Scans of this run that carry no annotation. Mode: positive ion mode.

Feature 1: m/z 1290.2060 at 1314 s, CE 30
175.8004 85
268.5170 78
271.6068 100
328.5123 84
366.9143 90
942.7373 74

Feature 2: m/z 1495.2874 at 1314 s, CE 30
236.0107 76
599.7353 82
642.7508 83
642.8945 100

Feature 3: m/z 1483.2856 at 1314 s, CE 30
232.7203 75
254.5813 84
605.5411 81
936.4912 85
1051.8986 100

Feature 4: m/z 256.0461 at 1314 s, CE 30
194.0099 100
199.1728 38

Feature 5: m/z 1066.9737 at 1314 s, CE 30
199.9616 74
529.7464 88
850.6471 100
938.4731 87

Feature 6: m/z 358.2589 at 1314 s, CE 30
88.1119 100
190.6916 62
218.7242 69
241.0611 62
272.4303 62

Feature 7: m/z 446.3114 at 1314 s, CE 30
80.0498 47
88.1119 100
252.9601 52
329.3705 47
395.1136 56

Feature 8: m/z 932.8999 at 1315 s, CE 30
127.9349 51
619.5792 74
633.6053 100
647.6022 74

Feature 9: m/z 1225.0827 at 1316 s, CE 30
136.9757 85
168.0706 86
239.1050 81
239.8708 82
320.7611 94
330.1281 94
553.2380 92
734.0333 100

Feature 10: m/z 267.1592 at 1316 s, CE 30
51.1801 87
55.6829 100
58.3961 96
72.5180 100

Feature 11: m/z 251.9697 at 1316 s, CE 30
72.7404 19
102.1278 100

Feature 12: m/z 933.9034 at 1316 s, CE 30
143.9682 88
687.8869 100
931.6505 80

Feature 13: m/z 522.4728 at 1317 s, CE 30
60.9711 45
88.1119 100
123.0092 47
501.7339 44

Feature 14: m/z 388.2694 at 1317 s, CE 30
88.1119 100
207.7868 62
292.3163 65
304.0976 79

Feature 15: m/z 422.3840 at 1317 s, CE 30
51.8513 98
55.1781 100
56.8776 93
66.3341 88
79.3194 87
94.4762 91
150.9578 93
159.4433 92
366.5578 97
393.6855 91

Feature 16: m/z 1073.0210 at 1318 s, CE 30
124.4001 74
128.9465 68
643.3954 100

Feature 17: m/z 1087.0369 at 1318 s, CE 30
141.0570 95
183.5073 100
202.0648 99
225.4387 92

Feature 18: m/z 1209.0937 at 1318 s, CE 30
126.4832 88
205.7119 95
248.9397 100
252.3568 84
1161.0425 88

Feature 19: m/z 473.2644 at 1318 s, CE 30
59.0603 100
62.5405 30
136.3385 32
150.6086 37
153.7239 40
172.6804 34
291.6903 35

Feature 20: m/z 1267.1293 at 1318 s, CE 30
136.9245 80
156.8148 82
190.0825 79
206.8646 80
286.3562 76
289.3170 86
313.8415 79
357.8187 84
417.2366 76
501.0472 77
522.9736 77
717.4328 95
745.8539 89
753.8455 81
835.8324 89
849.7899 82
920.5060 98
952.1433 100
970.5724 79
1006.5484 81
1021.9288 77
1219.7631 91

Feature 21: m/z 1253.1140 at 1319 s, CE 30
135.1168 69
149.1328 43
163.1487 36
231.8312 37
356.9026 32
376.9205 32
419.2907 32
461.1756 30
483.4188 32
589.5206 100
1249.3239 32

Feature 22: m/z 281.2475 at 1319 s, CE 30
50.7743 87
59.4811 100
67.0211 77
79.7406 96
144.5287 85
255.3406 94
259.1384 99

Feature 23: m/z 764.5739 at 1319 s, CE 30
83.2319 2
96.5774 2
102.1275 100
291.4424 2
486.5387 2
549.0930 2

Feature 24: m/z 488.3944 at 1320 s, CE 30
52.9263 71
60.0340 78
74.0967 100
87.0443 96
213.2327 78
361.2160 79

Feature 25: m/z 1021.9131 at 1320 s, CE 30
199.7816 6
1021.9142 100

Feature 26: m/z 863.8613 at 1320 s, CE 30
95.0862 43
203.9923 36
269.7990 29
311.2925 50
577.5167 61
578.5213 66
863.8688 100

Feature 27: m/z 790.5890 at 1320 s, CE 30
89.0595 80
133.0855 81
184.0732 100
295.9495 45
602.2896 47

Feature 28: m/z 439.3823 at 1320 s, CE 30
88.1121 89
89.0597 84
133.0859 100
146.0836 66
352.2159 65

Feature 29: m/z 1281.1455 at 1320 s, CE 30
261.6465 90
339.3071 84
622.5909 100
1033.8402 83

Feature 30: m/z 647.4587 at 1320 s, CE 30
70.5854 14
95.4383 16
188.7644 14
326.7750 14
441.2934 21
647.4590 100

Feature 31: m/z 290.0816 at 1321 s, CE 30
125.1614 22
169.9304 26
169.9678 48
187.9774 100
200.1800 22
205.9882 78
223.8748 26
246.0197 25

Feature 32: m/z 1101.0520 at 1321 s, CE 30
135.1790 75
154.1127 71
158.9962 73
169.9958 69
187.8429 94
205.8534 74
224.7587 73
228.2040 76
292.2340 71
336.3262 70
417.0002 67
435.6955 84
441.9528 74
490.2299 68
491.9075 81
664.4713 68
696.3137 73
738.7009 70
767.6613 68
860.2617 69
959.0893 100
1041.3750 81

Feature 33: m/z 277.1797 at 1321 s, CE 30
52.1556 79
55.9792 91
58.2398 84
60.3108 79
72.6812 84
72.9909 83
116.5662 83
146.1545 100

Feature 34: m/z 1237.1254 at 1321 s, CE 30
133.8683 83
227.2699 73
283.2358 93
286.8662 100
540.7720 91
623.1931 96
765.3395 96
766.8588 92
1188.3197 90

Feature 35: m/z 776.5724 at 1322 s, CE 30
133.0861 100
288.8480 82
366.8437 70
717.1994 75

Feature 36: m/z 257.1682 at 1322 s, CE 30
175.7966 8
257.1672 100

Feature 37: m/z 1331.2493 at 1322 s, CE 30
149.1313 89
396.6656 100
410.0956 96
593.3183 87
729.2872 96

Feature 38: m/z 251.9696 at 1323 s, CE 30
88.1116 15
102.1278 100
102.1357 13
176.9414 14

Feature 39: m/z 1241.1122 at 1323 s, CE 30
159.0886 57
312.3458 61
417.8077 57
577.5276 100
869.0378 60
943.8230 62

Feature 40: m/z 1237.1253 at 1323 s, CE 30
319.7567 94
615.0394 100

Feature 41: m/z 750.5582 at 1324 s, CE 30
88.1119 100
174.3572 3
197.3405 2

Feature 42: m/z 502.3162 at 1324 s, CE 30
83.8976 17
88.1119 100
107.8536 15
169.2037 21

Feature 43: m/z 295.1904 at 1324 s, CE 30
52.4263 100
55.0997 93
92.6147 84
154.4247 96
286.6344 90

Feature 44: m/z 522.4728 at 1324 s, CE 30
60.1822 34
83.7554 40
88.1119 100
98.4844 39
118.5510 38
217.7911 44
402.5748 36
434.1562 38
453.6126 36

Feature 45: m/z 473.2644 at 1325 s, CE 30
55.5571 31
59.0603 100
63.2282 31
78.5931 29
102.1277 45
213.4873 36

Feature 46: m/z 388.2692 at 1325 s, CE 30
88.1120 100
128.9290 49
233.7332 65
347.8862 67

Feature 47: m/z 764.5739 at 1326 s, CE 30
89.7933 2
102.1275 100
126.2969 3
397.7155 3

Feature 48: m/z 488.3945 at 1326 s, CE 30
56.8131 98
59.0680 100
88.5000 89
96.4420 86
135.7075 100

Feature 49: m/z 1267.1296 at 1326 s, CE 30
135.1167 55
603.5368 100

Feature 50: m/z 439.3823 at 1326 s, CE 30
55.0721 89
79.9857 82
88.0494 100
133.0859 98

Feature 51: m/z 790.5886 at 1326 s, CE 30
100.9233 39
133.0860 83
157.0782 47
184.0738 100

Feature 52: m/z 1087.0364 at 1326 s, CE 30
115.0096 88
163.1139 81
205.1103 82
225.8516 84
329.1751 91
368.1688 84
380.1502 80
425.9057 80
522.8860 81
602.2490 87
638.4868 83
643.5074 95
724.5107 81
791.5663 99
810.7537 86
839.5298 91
859.3705 87
902.7528 82
918.7225 100
947.6161 81
952.0288 83
1027.0343 98

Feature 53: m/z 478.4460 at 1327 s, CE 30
88.1119 100

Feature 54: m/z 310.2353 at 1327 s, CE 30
117.0379 50
276.3292 52
298.9290 43
310.2370 100

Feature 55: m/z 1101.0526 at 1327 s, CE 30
131.6221 84
145.2889 83
179.3311 80
246.1397 83
487.7455 100

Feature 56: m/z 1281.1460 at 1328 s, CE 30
315.3722 87
603.1517 100
931.0321 90

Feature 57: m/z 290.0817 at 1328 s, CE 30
169.9671 34
187.9777 100
205.9883 58

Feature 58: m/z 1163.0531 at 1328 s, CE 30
315.0867 79
503.5244 100
618.8110 92
822.0897 99

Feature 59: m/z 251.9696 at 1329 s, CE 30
52.9070 14
66.9544 16
74.0638 16
102.1275 100
218.1141 15
226.2854 14

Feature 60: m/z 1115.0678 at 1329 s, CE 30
205.2189 79
221.9733 100
526.3496 98
535.4276 100

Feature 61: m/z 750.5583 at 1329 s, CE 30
88.1120 100
167.0823 3
322.1701 3
463.1820 3
587.0664 3

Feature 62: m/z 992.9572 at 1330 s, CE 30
119.8849 100
159.1418 99

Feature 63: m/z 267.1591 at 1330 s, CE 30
60.0564 75
73.0855 100
102.1278 89
247.1081 78

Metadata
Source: Caenorhabditis elegans
Acquired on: Thermo Orbitrap ID-X Tribrid
Sample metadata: material: whole worms (day 1 adults); genotype: osm-8(dr170) ptr-23(dr180) double mutant; time: day 1 adult; medium: NGM plates with OP50, 51 mM NaCl; method: positive mode lipidomics, C18; chromatography: Reversed phase; Thermo Accucore Vanquish C18+ UHPLC (100 x 2.1mm, 1.5um)
Data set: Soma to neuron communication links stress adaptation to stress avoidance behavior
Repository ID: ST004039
